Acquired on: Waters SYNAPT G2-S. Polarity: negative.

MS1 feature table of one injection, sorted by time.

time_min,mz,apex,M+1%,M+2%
1.54,209.030,8.6e1,-,-
1.55,289.886,1.3e2,-,-
1.57,195.915,1.5e2,-,-
1.57,254.854,1.2e2,-,-
1.57,178.949,1.2e2,-,-
1.57,176.959,1.1e2,-,-
1.57,158.981,9.8e1,-,-
1.57,240.909,9.4e1,-,-
1.59,210.950,1.1e2,-,-
1.59,167.918,1.0e2,-,-
1.59,191.018,1.0e2,-,-
1.59,343.915,7.6e1,-,-
1.60,204.966,1.3e2,-,-
1.60,161.924,8.5e1,-,-
1.62,189.039,1.6e2,-,-
1.62,222.925,9.8e1,-,-
1.64,178.978,1.1e2,-,-
1.66,291.882,1.1e2,-,-
1.68,313.061,1.1e2,-,-
1.70,238.869,5.7e1,-,-
1.74,151.013,1.4e2,-,-
1.74,212.983,1.1e2,-,-
1.75,243.881,1.8e2,-,-
1.77,254.856,7.6e1,-,-
1.79,146.937,1.4e2,-,-
1.79,280.973,1.1e2,-,-
1.80,206.972,1.8e2,-,-
1.82,204.969,1.3e2,-,-
1.84,209.029,1.5e2,-,-
1.87,151.924,2.0e2,-,-
1.87,125.024,1.4e2,-,-
1.88,306.918,2.2e2,-,-
1.88,190.928,1.0e2,-,-
1.90,204.030,1.9e2,-,-
1.90,305.968,1.2e2,-,-
1.92,121.029,1.2e2,-,-
1.92,145.051,1.0e2,-,-
1.94,200.986,1.5e2,-,-
1.94,218.947,8.5e1,-,-
1.95,258.993,1.9e2,-,-
1.95,248.960,1.1e2,-,-
2.02,160.039,1.8e2,-,-
2.02,130.041,1.6e2,-,-
2.02,310.930,1.4e2,-,-
2.02,164.927,1.1e2,-,-
2.07,378.918,9.0e1,-,-
2.12,175.960,1.6e2,-,-
2.17,103.014,1.3e2,-,-
2.17,151.012,1.3e2,-,-
2.20,136.923,9.2e1,-,-
2.23,194.904,1.6e2,-,-
2.23,190.928,9.8e1,-,-
2.25,235.927,2.0e2,-,-
2.28,212.982,2.3e2,-,-
2.28,295.128,1.2e2,-,-
2.30,206.973,1.8e2,-,-
2.30,102.970,1.7e2,-,-
2.30,196.885,1.1e2,-,-
2.32,320.936,2.2e2,-,-
2.35,191.019,1.7e2,-,-
2.35,152.917,1.4e2,-,-
2.35,117.928,1.2e2,-,-
2.37,121.029,1.1e2,-,-
2.37,102.948,7.7e1,-,-
2.39,321.044,9.5e1,-,-
2.39,313.060,7.5e1,-,-
2.42,146.937,2.1e2,-,-
2.45,218.983,1.1e2,-,-
2.48,180.973,2.1e2,-,-
2.50,254.918,1.7e2,-,-
2.50,103.014,1.6e2,-,-
2.50,194.907,1.5e2,-,-
2.55,130.040,1.2e2,-,-
2.57,306.919,1.7e2,-,-
2.57,240.908,8.0e1,-,-
2.63,178.949,1.5e2,-,-
2.65,206.972,1.7e2,-,-
2.65,178.051,1.1e2,-,-
2.67,411.972,1.8e2,-,-
2.70,210.950,7.9e1,-,-
2.72,102.971,2.4e2,-,-
2.74,228.979,1.4e2,-,-
2.74,130.041,9.9e1,-,-
2.75,111.081,2.1e2,-,-
2.75,218.982,1.6e2,-,-
2.78,194.905,1.3e2,-,-
2.78,131.969,5.6e1,-,-
2.80,151.923,1.2e2,-,-
2.85,191.020,1.8e2,-,-
2.85,130.040,1.0e2,-,-
2.88,207.932,1.8e2,-,-
2.92,164.928,1.8e2,-,-
2.92,178.051,1.6e2,-,-
2.94,204.966,1.2e2,-,-
2.94,631.188,1.1e2,-,-
2.94,310.869,9.0e1,-,-
2.96,158.082,9.1e1,-,-
3.02,254.917,1.2e2,-,-
3.03,146.938,1.1e2,-,-
3.05,306.919,2.0e2,-,-
3.05,212.984,1.3e2,-,-
3.05,204.968,1.2e2,-,-
3.05,191.019,1.0e2,-,-
3.05,232.975,8.2e1,-,-
3.07,103.015,1.5e2,-,-
3.07,121.028,1.4e2,-,-
3.08,135.045,1.3e2,-,-
3.10,320.938,2.0e2,-,-
3.10,218.983,1.9e2,-,-
3.12,130.041,1.0e2,-,-
3.15,172.097,9.1e1,-,-
3.18,239.907,1.8e2,-,-
3.20,248.961,1.7e2,-,-
3.20,158.978,1.2e2,-,-
3.22,151.923,1.5e2,-,-
3.23,254.914,1.3e2,-,-
3.23,118.965,7.0e1,-,-
3.25,152.918,7.3e1,-,-
3.25,102.948,6.8e1,-,-
3.33,194.906,1.6e2,-,-
3.33,178.949,1.5e2,-,-
3.36,103.015,2.2e2,-,-
3.38,150.915,9.5e1,-,-
3.42,631.182,1.9e2,-,-
3.42,320.888,6.7e1,-,-
3.43,212.983,1.8e2,-,-
3.45,195.914,2.4e2,-,-
3.45,320.933,2.3e2,-,-
3.47,102.971,2.2e2,-,-
3.51,306.922,1.5e2,-,-
3.56,175.959,2.1e2,-,-
3.58,280.974,1.5e2,-,-
3.58,191.020,1.2e2,-,-
3.62,310.931,2.0e2,-,-
3.63,164.927,2.1e2,-,-
3.63,151.012,1.6e2,-,-
3.65,180.974,1.8e2,-,-
3.65,200.882,7.8e1,-,-
3.75,240.906,1.0e2,-,-
3.78,289.890,1.4e2,-,-
3.78,109.040,1.1e2,-,-
3.82,175.958,1.7e2,-,-
3.83,378.919,1.8e2,-,-
3.83,529.064,1.0e2,-,-
3.91,118.966,1.1e2,-,-
3.95,631.187,2.2e2,-,-
3.95,178.051,1.3e2,-,-
3.95,178.949,9.8e1,-,-
3.96,195.914,2.3e2,-,-
3.96,204.967,1.7e2,-,-
3.98,248.959,1.2e2,-,-
3.98,200.881,9.4e1,-,-
4.02,321.044,9.9e1,-,-
4.03,178.978,1.5e2,-,-
4.03,232.976,9.3e1,-,-
4.06,310.936,7.2e1,-,-
4.08,204.980,2.3e2,-,-
4.10,121.030,1.2e2,-,-
4.13,175.960,1.7e2,-,-
4.15,102.970,2.2e2,-,-
4.15,529.068,2.1e2,-,-
4.18,190.929,8.4e1,-,-
4.20,218.983,2.0e2,-,-
4.20,194.904,9.1e1,-,-
4.22,125.024,2.1e2,-,-
4.22,631.184,1.9e2,-,-
4.22,310.930,1.7e2,-,-
4.28,180.972,2.3e2,-,-
4.28,114.989,8.7e1,-,-
4.28,243.880,8.3e1,-,-
4.33,530.067,7.7e1,-,-
4.35,158.082,1.3e2,-,-
4.40,134.958,7.5e1,-,-
4.43,310.931,1.5e2,-,-
4.46,150.915,1.3e2,-,-
4.46,190.928,9.8e1,-,-
4.46,120.056,8.6e1,-,-
4.48,151.923,1.8e2,-,-
4.48,200.880,1.1e2,-,-
4.48,176.960,9.9e1,-,-
4.50,158.048,8.7e1,-,-
4.51,164.928,1.4e2,-,-
4.51,130.041,1.3e2,-,-
4.51,232.975,1.1e2,-,-
4.51,227.982,9.1e1,-,-
4.53,187.096,1.2e2,-,-
4.55,555.046,1.7e2,-,-
4.56,306.919,2.3e2,-,-
4.56,378.917,1.0e2,-,-
4.58,178.948,1.4e2,-,-
4.58,243.882,1.2e2,-,-
4.61,313.062,1.1e2,-,-
4.66,631.189,1.9e2,-,-
4.66,207.931,1.6e2,-,-
4.66,310.934,1.2e2,-,-
4.68,248.899,1.3e2,-,-
4.70,151.923,1.4e2,-,-
4.75,164.925,1.4e2,-,-
4.79,206.973,1.3e2,-,-
4.81,258.992,2.1e2,-,-
